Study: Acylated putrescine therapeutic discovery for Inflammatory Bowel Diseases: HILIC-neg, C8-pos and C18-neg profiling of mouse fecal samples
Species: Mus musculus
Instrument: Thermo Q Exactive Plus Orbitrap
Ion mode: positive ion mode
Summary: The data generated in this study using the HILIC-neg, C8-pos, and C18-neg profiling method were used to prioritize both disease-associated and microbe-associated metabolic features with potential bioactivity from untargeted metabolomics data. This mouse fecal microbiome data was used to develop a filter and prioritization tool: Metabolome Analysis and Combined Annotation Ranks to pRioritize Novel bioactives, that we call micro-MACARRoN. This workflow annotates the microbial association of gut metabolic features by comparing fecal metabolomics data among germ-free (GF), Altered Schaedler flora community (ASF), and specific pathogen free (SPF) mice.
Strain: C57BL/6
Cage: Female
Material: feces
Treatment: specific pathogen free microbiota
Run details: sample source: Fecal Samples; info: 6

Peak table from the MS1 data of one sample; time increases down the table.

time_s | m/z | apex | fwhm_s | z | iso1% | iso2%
318 | 352.321 | 5.4e5 | 25 | - | - | -
318 | 533.362 | 5.1e5 | 2 | - | - | -
318 | 364.342 | 4.1e5 | 4 | - | - | -
318 | 728.603 | 8.1e5 | 5 | - | - | -
318 | 548.372 | 3.1e5 | 3 | - | - | -
318 | 257.240 | 2.9e5 | 2 | - | - | -
319 | 387.326 | 1.2e6 | 5 | - | - | -
319 | 480.315 | 7.5e5 | 3 | - | - | -
319 | 519.039 | 3.5e5 | 3 | - | - | -
319 | 584.472 | 3.1e5 | 2 | - | - | -
319 | 703.001 | 1.2e6 | 5 | - | - | -
319 | 700.589 | 1.1e6 | 4 | 1 | 52 | -
319 | 389.326 | 9.3e5 | 5 | - | - | -
319 | 455.315 | 8.4e5 | 4 | - | - | -
319 | 504.029 | 7.3e5 | 5 | - | - | -
319 | 483.224 | 6.1e5 | 5 | - | - | -
319 | 551.211 | 3.6e5 | 2 | - | - | -
319 | 497.239 | 3.4e5 | 3 | - | - | -
319 | 769.040 | 4.5e5 | 4 | - | - | -
319 | 628.515 | 6.4e5 | 4 | 1 | 36 | -
319 | 553.713 | 6.2e5 | 5 | 3 | 74 | -
319 | 548.056 | 4.2e5 | 2 | - | - | -
320 | 711.593 | 1.0e6 | 3 | - | - | -
320 | 716.548 | 7.3e5 | 6 | - | - | -
320 | 474.344 | 4.6e5 | 4 | - | - | -
320 | 681.488 | 4.1e5 | 6 | - | - | -
320 | 397.273 | 4.0e5 | 3 | - | - | -
320 | 330.337 | 3.5e5 | 33 | - | - | -
320 | 547.703 | 3.4e5 | 4 | - | - | -
320 | 247.242 | 1.1e6 | 4 | 1 | 24 | -
320 | 726.604 | 7.0e5 | 5 | - | - | -
320 | 518.370 | 6.7e5 | 5 | 3 | 77 | -
320 | 485.271 | 5.4e5 | 3 | - | - | -
320 | 533.380 | 4.2e5 | 3 | - | - | -
320 | 738.606 | 3.7e5 | 2 | - | - | -
320 | 790.551 | 3.5e5 | 2 | - | - | -
320 | 566.348 | 1.4e6 | 3 | 1 | 42 | -
320 | 724.512 | 1.3e6 | 4 | 2 | 72 | -
320 | 388.341 | 1.3e6 | 4 | 1 | 30 | -
320 | 283.263 | 6.7e5 | 4 | 1 | 26 | -
320 | 489.354 | 6.6e5 | 5 | - | - | -
320 | 538.703 | 6.2e5 | 2 | 1 | 22 | -
320 | 768.538 | 6.1e5 | 5 | - | - | -
320 | 395.256 | 5.6e5 | 13 | 1 | 30 | -
320 | 735.577 | 4.0e5 | 3 | - | - | -
320 | 399.327 | 3.7e5 | 6 | - | - | -
320 | 504.364 | 3.3e5 | 2 | - | - | -
321 | 393.336 | 1.7e6 | 5 | 1 | 29 | -
321 | 359.306 | 1.3e6 | 4 | - | - | -
321 | 702.499 | 1.1e6 | 6 | 1 | 39 | -
321 | 506.360 | 9.2e5 | 4 | 1 | 31 | -
321 | 658.473 | 8.2e5 | 5 | 2 | 84 | -
321 | 747.026 | 6.9e5 | 4 | - | - | -
321 | 414.338 | 6.6e5 | 4 | - | - | -
321 | 503.695 | 6.2e5 | 3 | - | - | -
321 | 475.013 | 3.4e5 | 3 | - | - | -
321 | 553.379 | 6.8e5 | 5 | 1 | 35 | -
321 | 568.389 | 5.7e5 | 5 | - | - | -
321 | 636.460 | 4.7e5 | 6 | - | - | -
321 | 303.289 | 3.5e5 | 4 | - | - | -
321 | 649.471 | 5.9e5 | 4 | 1 | 36 | -
322 | 614.447 | 3.1e5 | 7 | 2 | 80 | -
322 | 464.313 | 1.7e6 | 4 | 1 | 28 | -
322 | 680.486 | 1.4e6 | 6 | 2 | 64 | -
322 | 385.346 | 1.1e6 | 4 | 1 | 35 | -
322 | 400.322 | 1.1e6 | 6 | - | - | -
322 | 753.616 | 5.8e5 | 6 | 1 | 52 | -
322 | 743.561 | 3.8e5 | 4 | - | - | -
322 | 373.211 | 3.3e5 | 5 | - | - | -
322 | 467.279 | 2.9e5 | 4 | - | - | -
322 | 389.305 | 1.2e6 | 4 | 1 | 24 | -
322 | 438.394 | 7.1e5 | 5 | - | - | -
322 | 568.054 | 5.0e5 | 7 | - | - | -
322 | 270.279 | 4.0e5 | 4 | - | - | -
322 | 508.377 | 3.8e5 | 3 | 1 | 39 | -
323 | 378.232 | 3.4e5 | 7 | 1 | 33 | -
323 | 427.389 | 3.0e5 | 5 | - | - | -
323 | 349.211 | 1.0e6 | 4 | 1 | 22 | 24
323 | 443.350 | 8.8e5 | 5 | 1 | 29 | -
323 | 387.182 | 8.1e5 | 9 | - | - | -
323 | 405.278 | 6.9e5 | 5 | 1 | 26 | -
323 | 655.488 | 6.4e5 | 5 | 1 | 56 | -
323 | 337.167 | 4.3e5 | 4 | - | - | -
323 | 645.416 | 3.6e5 | 5 | 1 | 47 | -
323 | 843.560 | 3.2e5 | 4 | 1 | 45 | -
324 | 605.452 | 1.6e6 | 4 | 1 | 42 | -
324 | 379.215 | 8.3e5 | 5 | 1 | 27 | -
324 | 378.266 | 7.1e5 | 4 | - | - | -
324 | 393.278 | 6.8e5 | 3 | 1 | 29 | -
324 | 943.714 | 6.4e5 | 2 | 1 | 60 | 24
324 | 257.267 | 5.5e5 | 31 | - | - | -
324 | 923.638 | 5.1e5 | 3 | - | - | -
324 | 917.621 | 4.4e5 | 2 | 1 | 56 | -
324 | 462.370 | 4.2e5 | 5 | - | - | -
324 | 431.277 | 3.8e5 | 5 | 1 | 37 | -
324 | 337.205 | 3.4e5 | 6 | - | - | -
324 | 463.377 | 3.3e5 | 5 | - | - | -
324 | 623.436 | 3.3e5 | 3 | - | - | -
324 | 373.273 | 3.1e5 | 8 | - | - | -
324 | 365.200 | 3.5e5 | 5 | - | - | -
324 | 543.061 | 3.2e5 | 3 | - | - | -
324 | 538.034 | 5.3e5 | 5 | - | - | -
324 | 329.247 | 7.2e5 | 6 | - | - | -
324 | 627.433 | 5.1e5 | 5 | - | - | -
324 | 463.318 | 4.4e5 | 4 | - | - | -
324 | 636.962 | 3.1e5 | 6 | - | - | -
324 | 924.642 | 3.0e5 | 4 | 1 | 48 | -
325 | 423.326 | 7.6e5 | 5 | - | - | -
325 | 432.383 | 1.3e6 | 4 | 1 | 31 | -
325 | 336.326 | 1.3e6 | 7 | 1 | 27 | -
325 | 537.700 | 5.6e5 | 5 | - | - | -
325 | 458.363 | 3.6e5 | 4 | - | - | -
325 | 457.331 | 3.0e5 | 5 | 1 | 29 | -
326 | 401.197 | 3.0e5 | 9 | - | - | -
326 | 358.331 | 3.2e5 | 5 | 1 | 24 | -
326 | 385.235 | 5.1e5 | 7 | - | - | -
326 | 281.247 | 3.7e5 | 6 | - | - | -
326 | 394.295 | 3.1e5 | 6 | 1 | 29 | -
326 | 263.237 | 3.1e5 | 6 | - | - | -
327 | 459.347 | 1.8e6 | 5 | 1 | 31 | -
327 | 361.271 | 5.3e5 | 4 | 1 | 30 | -
327 | 499.339 | 6.8e5 | 3 | 1 | 30 | -
328 | 306.251 | 7.6e5 | 6 | 1 | 14 | -
328 | 429.336 | 6.2e5 | 4 | - | - | -
328 | 308.295 | 5.5e5 | 5 | 1 | 28 | -
328 | 558.051 | 6.8e5 | 5 | 3 | 98 | -
328 | 273.258 | 6.7e5 | 4 | 1 | 27 | -
328 | 552.375 | 4.6e5 | 5 | - | - | -
329 | 584.542 | 5.8e5 | 3 | 1 | 40 | -
329 | 552.710 | 3.7e5 | 6 | - | - | -
329 | 558.720 | 3.6e5 | 5 | - | - | -
330 | 573.061 | 5.1e5 | 7 | 3 | 64 | -
330 | 776.048 | 4.2e5 | 7 | 2 | 56 | -
330 | 523.711 | 3.0e5 | 6 | - | - | -
330 | 523.043 | 6.0e5 | 7 | - | - | -
330 | 552.394 | 3.6e5 | 6 | 3 | 101 | -
330 | 572.726 | 6.3e5 | 7 | - | - | -
330 | 538.052 | 4.6e5 | 6 | 3 | 57 | -
330 | 457.350 | 4.3e5 | 3 | - | - | -
331 | 753.533 | 7.0e5 | 7 | 2 | 76 | -
331 | 523.377 | 6.1e5 | 6 | - | - | -
331 | 775.546 | 5.9e5 | 6 | - | - | -
331 | 508.702 | 5.3e5 | 6 | - | - | -
331 | 797.559 | 3.2e5 | 6 | 2 | 85 | -
331 | 483.381 | 3.7e5 | 5 | - | - | -
331 | 537.718 | 4.9e5 | 6 | 1 | 18 | -
332 | 508.367 | 5.5e5 | 7 | - | - | -
332 | 709.508 | 6.9e5 | 7 | - | - | -
332 | 417.369 | 1.5e6 | 4 | - | - | -
332 | 731.520 | 6.5e5 | 7 | 2 | 78 | -
332 | 424.282 | 5.4e5 | 4 | 1 | 27 | -
332 | 493.692 | 4.7e5 | 6 | 3 | 81 | -
332 | 250.178 | 4.0e5 | 4 | - | - | -
332 | 433.331 | 3.0e5 | 4 | 1 | 28 | -
333 | 739.500 | 1.1e6 | 6 | 1 | 50 | 15
333 | 383.256 | 9.5e5 | 4 | 1 | 24 | 7
333 | 710.009 | 5.9e5 | 6 | 2 | 48 | -
333 | 296.219 | 4.5e5 | 8 | 1 | 21 | -
333 | 253.252 | 3.5e5 | 5 | - | - | -
333 | 479.016 | 3.1e5 | 6 | 3 | 77 | -
333 | 458.399 | 1.5e6 | 5 | 1 | 33 | 5
333 | 697.559 | 7.8e5 | 4 | 1 | 43 | 10
333 | 711.574 | 7.2e5 | 3 | 1 | 44 | 12
333 | 687.494 | 5.4e5 | 7 | 1 | 36 | -
333 | 418.372 | 3.8e5 | 4 | - | - | -
333 | 376.342 | 9.0e5 | 4 | 1 | 25 | -
333 | 587.401 | 5.0e5 | 7 | 3 | 103 | -
333 | 356.279 | 4.2e5 | 4 | - | - | -
333 | 249.185 | 3.5e5 | 8 | 1 | 22 | -
333 | 402.338 | 3.2e5 | 4 | 1 | 38 | -
333 | 494.420 | 7.7e5 | 4 | 1 | 36 | -
333 | 580.364 | 7.7e5 | 3 | 1 | 35 | -
333 | 665.481 | 3.2e5 | 7 | - | - | -
334 | 521.431 | 3.7e5 | 6 | 1 | 37 | -
334 | 687.996 | 4.8e5 | 6 | - | - | -
335 | 463.378 | 7.4e5 | 6 | 1 | 33 | -
335 | 393.278 | 4.7e5 | 6 | 1 | 20 | -
335 | 557.047 | 4.8e5 | 6 | 3 | 82 | -
335 | 761.482 | 4.2e5 | 3 | 1 | 44 | -
335 | 447.374 | 3.2e5 | 6 | - | - | -
336 | 325.211 | 3.2e5 | 4 | - | - | -
336 | 446.371 | 1.8e6 | 6 | - | - | -
336 | 550.387 | 6.5e5 | 4 | 1 | 36 | -
336 | 412.378 | 3.7e5 | 3 | - | - | -
336 | 443.352 | 3.4e5 | 3 | 1 | 27 | -
336 | 434.363 | 3.7e5 | 4 | 1 | 30 | -
336 | 421.253 | 2.9e5 | 5 | - | - | -
337 | 374.307 | 5.2e5 | 5 | 1 | 26 | -
337 | 431.277 | 4.2e5 | 5 | 1 | 34 | -
337 | 363.182 | 1.1e6 | 5 | 1 | 23 | -
337 | 355.215 | 8.3e5 | 5 | 1 | 21 | -
337 | 573.417 | 6.6e5 | 4 | 1 | 38 | -
337 | 278.245 | 5.2e5 | 6 | 1 | 18 | -
337 | 641.404 | 3.4e5 | 5 | 1 | 44 | -
337 | 551.435 | 1.7e6 | 3 | 1 | 39 | 6
337 | 301.211 | 1.3e6 | 3 | 1 | 20 | -
337 | 327.221 | 7.0e5 | 4 | 1 | 19 | -
337 | 379.263 | 5.1e5 | 5 | - | - | -
337 | 341.200 | 5.0e5 | 5 | 1 | 20 | -
337 | 329.245 | 1.2e6 | 3 | 1 | 24 | -
337 | 295.194 | 1.1e6 | 5 | 1 | 16 | -
337 | 377.197 | 4.0e5 | 5 | 1 | 24 | -
338 | 351.227 | 9.8e5 | 3 | 1 | 26 | -
338 | 491.292 | 7.4e5 | 3 | 1 | 31 | -
338 | 350.303 | 6.1e5 | 5 | 1 | 28 | -
339 | 578.067 | 3.8e5 | 5 | - | - | -
339 | 571.722 | 3.3e5 | 7 | 3 | 97 | -
339 | 419.352 | 1.6e6 | 5 | 1 | 29 | 5
339 | 377.268 | 7.6e5 | 7 | - | - | -
339 | 436.378 | 4.8e5 | 4 | 1 | 25 | -
340 | 266.172 | 9.5e5 | 8 | - | - | -
340 | 483.365 | 4.5e5 | 4 | 1 | 29 | -
340 | 243.195 | 3.5e5 | 5 | - | - | -
340 | 332.316 | 3.1e5 | 5 | 1 | 18 | -
340 | 418.344 | 2.9e5 | 5 | - | - | -
340 | 450.394 | 7.1e5 | 5 | 1 | 33 | -
340 | 444.379 | 1.2e6 | 6 | 1 | 21 | -
340 | 315.289 | 7.6e5 | 4 | - | - | -
340 | 577.398 | 7.3e5 | 7 | 3 | 86 | -
341 | 317.305 | 1.7e6 | 4 | 1 | 24 | -
341 | 334.331 | 5.9e5 | 3 | - | - | -
341 | 571.741 | 4.0e5 | 7 | 3 | 103 | -
341 | 250.178 | 6.0e5 | 5 | 1 | 14 | -
341 | 424.282 | 5.7e5 | 4 | 1 | 27 | -
341 | 497.377 | 1.4e6 | 6 | - | - | -
341 | 542.390 | 7.2e5 | 6 | 3 | 87 | -
341 | 804.567 | 3.9e5 | 6 | 2 | 92 | -
341 | 362.303 | 3.0e5 | 5 | 1 | 26 | -
341 | 669.614 | 3.0e5 | 3 | 1 | 48 | -
341 | 338.341 | 1.5e6 | 13 | - | - | -
341 | 557.065 | 6.2e5 | 6 | 3 | 86 | -
341 | 592.073 | 6.0e5 | 7 | 3 | 101 | -
342 | 513.039 | 4.0e5 | 7 | - | - | -
342 | 316.340 | 3.7e5 | 5 | - | - | -
342 | 543.059 | 3.4e5 | 5 | - | - | -
342 | 567.582 | 1.8e6 | 3 | 1 | 36 | -
342 | 519.359 | 1.3e6 | 4 | 1 | 34 | 5
342 | 589.564 | 1.2e6 | 3 | 1 | 45 | 8
342 | 527.714 | 6.6e5 | 7 | 3 | 82 | -
342 | 636.553 | 5.0e5 | 5 | 1 | 42 | -
342 | 322.251 | 4.1e5 | 4 | - | - | -
342 | 498.380 | 4.1e5 | 6 | - | - | -
342 | 315.337 | 1.8e6 | 5 | - | - | -
342 | 384.347 | 1.4e6 | 5 | 1 | 26 | -
342 | 406.329 | 1.1e6 | 4 | 1 | 27 | -
343 | 782.554 | 4.7e5 | 7 | 2 | 90 | -
343 | 339.345 | 4.2e5 | 10 | - | - | -
343 | 606.748 | 5.0e5 | 7 | 3 | 95 | -
343 | 483.381 | 8.5e5 | 5 | 1 | 39 | -
343 | 498.363 | 3.7e5 | 7 | - | - | -
344 | 715.500 | 6.0e5 | 5 | - | - | -
344 | 296.219 | 5.6e5 | 6 | - | - | -
344 | 760.541 | 4.6e5 | 7 | 2 | 86 | -
344 | 739.030 | 4.3e5 | 7 | 1 | 23 | -
344 | 716.514 | 3.8e5 | 7 | 2 | 81 | -
344 | 513.373 | 3.5e5 | 6 | - | - | -
344 | 435.347 | 6.9e5 | 5 | 1 | 37 | -
345 | 664.585 | 7.8e5 | 3 | 1 | 47 | -
345 | 738.528 | 4.6e5 | 7 | - | - | -
345 | 594.380 | 1.5e6 | 3 | 1 | 38 | 6
345 | 576.393 | 4.7e5 | 5 | 3 | 93 | -
346 | 582.070 | 3.3e5 | 6 | 3 | 104 | -
346 | 591.459 | 4.6e5 | 3 | 1 | 39 | -
346 | 425.304 | 7.0e5 | 5 | 1 | 26 | -
346 | 334.310 | 5.7e5 | 10 | 1 | 27 | -
346 | 403.357 | 5.6e5 | 4 | 1 | 28 | -
346 | 538.386 | 3.4e5 | 4 | 1 | 36 | -
347 | 353.245 | 1.7e6 | 2 | 1 | 25 | -
347 | 569.477 | 1.0e6 | 3 | 1 | 40 | 10
347 | 420.383 | 5.5e5 | 4 | 1 | 26 | -
347 | 351.227 | 5.4e5 | 2 | 1 | 19 | -
347 | 329.245 | 4.4e5 | 3 | 1 | 28 | -
347 | 425.339 | 4.1e5 | 5 | 1 | 30 | -
347 | 305.245 | 3.8e5 | 2 | - | - | -
347 | 609.483 | 4.4e5 | 2 | 1 | 38 | -
347 | 331.263 | 4.1e5 | 4 | - | - | -
347 | 403.213 | 3.4e5 | 3 | - | - | -
347 | 379.262 | 3.3e5 | 3 | - | - | -
347 | 395.214 | 3.1e5 | 3 | - | - | -
348 | 603.466 | 1.6e6 | 3 | 1 | 43 | 13
348 | 625.448 | 1.2e6 | 3 | 1 | 34 | -
348 | 508.376 | 1.1e6 | 3 | 1 | 30 | -
348 | 389.197 | 8.7e5 | 4 | 1 | 22 | -
348 | 381.231 | 7.9e5 | 4 | 1 | 21 | -
348 | 374.306 | 6.0e5 | 4 | 1 | 28 | -
348 | 367.215 | 4.2e5 | 3 | - | - | -
348 | 321.210 | 1.4e6 | 4 | 1 | 22 | -
348 | 363.286 | 9.9e5 | 3 | 1 | 22 | -
348 | 436.378 | 6.5e5 | 5 | 1 | 29 | -
348 | 413.378 | 3.4e5 | 4 | - | - | -
348 | 406.297 | 7.3e5 | 3 | - | - | -
348 | 488.311 | 4.0e5 | 3 | - | - | -
348 | 711.574 | 8.3e5 | 3 | 1 | 41 | -
349 | 421.309 | 6.6e5 | 2 | 1 | 22 | -
349 | 258.206 | 5.7e5 | 35 | - | - | -
349 | 685.535 | 4.7e5 | 2 | 1 | 36 | -
349 | 719.560 | 4.4e5 | 2 | 1 | 37 | -
349 | 513.302 | 3.7e5 | 2 | - | - | -
349 | 353.236 | 3.5e5 | 3 | - | - | -
349 | 694.502 | 3.5e5 | 8 | - | - | -
349 | 765.602 | 1.2e6 | 3 | 1 | 42 | -
349 | 679.518 | 8.9e5 | 3 | 1 | 43 | -
349 | 365.302 | 7.8e5 | 4 | - | - | -
349 | 625.592 | 7.6e5 | 2 | - | - | -
349 | 425.378 | 3.3e5 | 7 | - | - | -
349 | 449.284 | 1.4e6 | 3 | 1 | 27 | -
349 | 508.347 | 5.8e5 | 2 | - | - | -
349 | 642.602 | 3.9e5 | 3 | - | - | -
349 | 747.505 | 3.3e5 | 2 | - | - | -
349 | 611.755 | 6.4e5 | 3 | - | - | -
349 | 399.327 | 3.6e5 | 2 | - | - | -
350 | 782.666 | 6.1e5 | 2 | - | - | -
350 | 392.365 | 5.0e5 | 3 | - | - | -
350 | 785.668 | 3.5e5 | 2 | - | - | -
350 | 468.345 | 3.5e5 | 2 | - | - | -
350 | 811.576 | 3.4e5 | 2 | - | - | -
350 | 467.333 | 1.3e6 | 4 | - | - | -
350 | 358.331 | 6.2e5 | 4 | - | - | -
350 | 834.090 | 4.0e5 | 1 | - | - | -
350 | 343.321 | 1.0e6 | 3 | - | - | -
350 | 561.737 | 1.0e6 | 4 | - | - | -
350 | 359.358 | 7.4e5 | 2 | - | - | -
350 | 612.447 | 7.3e5 | 3 | 1 | 52 | -
350 | 576.413 | 5.6e5 | 2 | - | - | -
350 | 757.655 | 5.5e5 | 3 | - | - | -
350 | 626.096 | 5.5e5 | 2 | - | - | -
350 | 344.324 | 4.3e5 | 2 | - | - | -
350 | 429.335 | 3.7e5 | 2 | - | - | -
350 | 779.618 | 2.9e5 | 2 | - | - | -
351 | 447.346 | 1.2e6 | 3 | 1 | 19 | -
351 | 707.600 | 1.0e6 | 4 | - | - | -
351 | 611.420 | 6.6e5 | 4 | - | - | -
351 | 605.763 | 5.9e5 | 3 | - | - | -
351 | 385.311 | 9.4e5 | 10 | - | - | -
351 | 591.738 | 3.3e5 | 2 | - | - | -
352 | 311.313 | 1.8e6 | 5 | - | - | -
352 | 708.601 | 8.0e5 | 4 | - | - | -
352 | 668.618 | 4.9e5 | 3 | - | - | -
352 | 300.298 | 1.1e6 | 3 | - | - | -
352 | 818.565 | 7.5e5 | 6 | - | - | -
352 | 815.592 | 5.7e5 | 3 | - | - | -
352 | 1037.826 | 1.5e6 | 5 | 1 | 60 | -
352 | 522.400 | 7.1e5 | 5 | - | - | -
352 | 317.305 | 6.1e5 | 5 | - | - | -
352 | 403.356 | 5.4e5 | 3 | - | - | -
353 | 745.645 | 1.0e6 | 6 | - | - | -
353 | 763.564 | 7.8e5 | 6 | - | - | -
353 | 811.575 | 1.0e6 | 3 | - | - | -
353 | 768.577 | 9.2e5 | 6 | - | - | -
353 | 725.610 | 5.0e5 | 3 | - | - | -
353 | 360.342 | 1.7e6 | 6 | - | - | -
353 | 444.271 | 7.3e5 | 8 | - | - | -
354 | 626.095 | 7.4e5 | 5 | - | - | -
354 | 307.262 | 5.3e5 | 1 | - | - | -
354 | 815.591 | 6.2e5 | 2 | - | - | -
355 | 398.274 | 1.5e6 | 9 | - | - | -
355 | 802.579 | 1.2e6 | 6 | 1 | 53 | -
355 | 350.305 | 1.1e6 | 4 | - | - | -
355 | 457.283 | 9.0e5 | 9 | - | - | -
355 | 562.071 | 8.3e5 | 3 | - | - | -
355 | 532.386 | 7.8e5 | 3 | - | - | -
355 | 782.666 | 6.6e5 | 3 | - | - | -
355 | 396.347 | 5.9e5 | 4 | - | - | -
355 | 359.136 | 4.7e5 | 2 | - | - | -
355 | 358.331 | 4.3e5 | 4 | - | - | -
355 | 363.252 | 7.2e5 | 17 | - | - | -
355 | 547.395 | 6.8e5 | 6 | - | - | -
355 | 576.412 | 6.2e5 | 2 | 3 | 137 | -
355 | 426.321 | 4.8e5 | 2 | - | - | -
355 | 789.561 | 4.1e5 | 3 | 2 | 125 | -
355 | 596.075 | 3.7e5 | 2 | - | - | -
355 | 741.516 | 6.2e5 | 3 | - | - | -
355 | 601.417 | 6.0e5 | 2 | 3 | 144 | -
355 | 586.078 | 4.0e5 | 2 | - | - | -
355 | 343.321 | 3.4e5 | 2 | - | - | -
355 | 779.618 | 3.3e5 | 3 | - | - | -
356 | 756.652 | 1.6e6 | 4 | - | - | -
356 | 449.285 | 1.6e6 | 4 | - | - | -
356 | 421.368 | 1.1e6 | 6 | - | - | -
356 | 368.425 | 1.0e6 | 4 | - | - | -
356 | 547.062 | 7.3e5 | 4 | - | - | -
356 | 767.548 | 5.7e5 | 3 | - | - | -
356 | 420.348 | 3.6e5 | 2 | - | - | -
356 | 785.669 | 3.2e5 | 3 | - | - | -
356 | 511.255 | 6.5e5 | 5 | - | - | -
356 | 909.549 | 5.2e5 | 2 | - | - | -
356 | 766.605 | 6.3e5 | 4 | - | - | -
356 | 513.302 | 5.6e5 | 4 | - | - | -
356 | 645.777 | 4.6e5 | 2 | - | - | -
356 | 314.277 | 4.2e5 | 10 | - | - | -
356 | 601.103 | 3.3e5 | 2 | - | - | -
356 | 757.655 | 6.2e5 | 4 | - | - | -
356 | 399.327 | 4.2e5 | 5 | - | - | -
356 | 450.288 | 3.3e5 | 3 | - | - | -
356 | 742.520 | 3.0e5 | 2 | - | - | -
357 | 525.271 | 3.9e5 | 3 | - | - | -
357 | 508.347 | 7.5e5 | 5 | 1 | 37 | -
357 | 765.602 | 1.1e6 | 5 | - | - | -
357 | 518.046 | 3.5e5 | 2 | - | - | -
358 | 407.293 | 1.1e6 | 6 | - | - | -
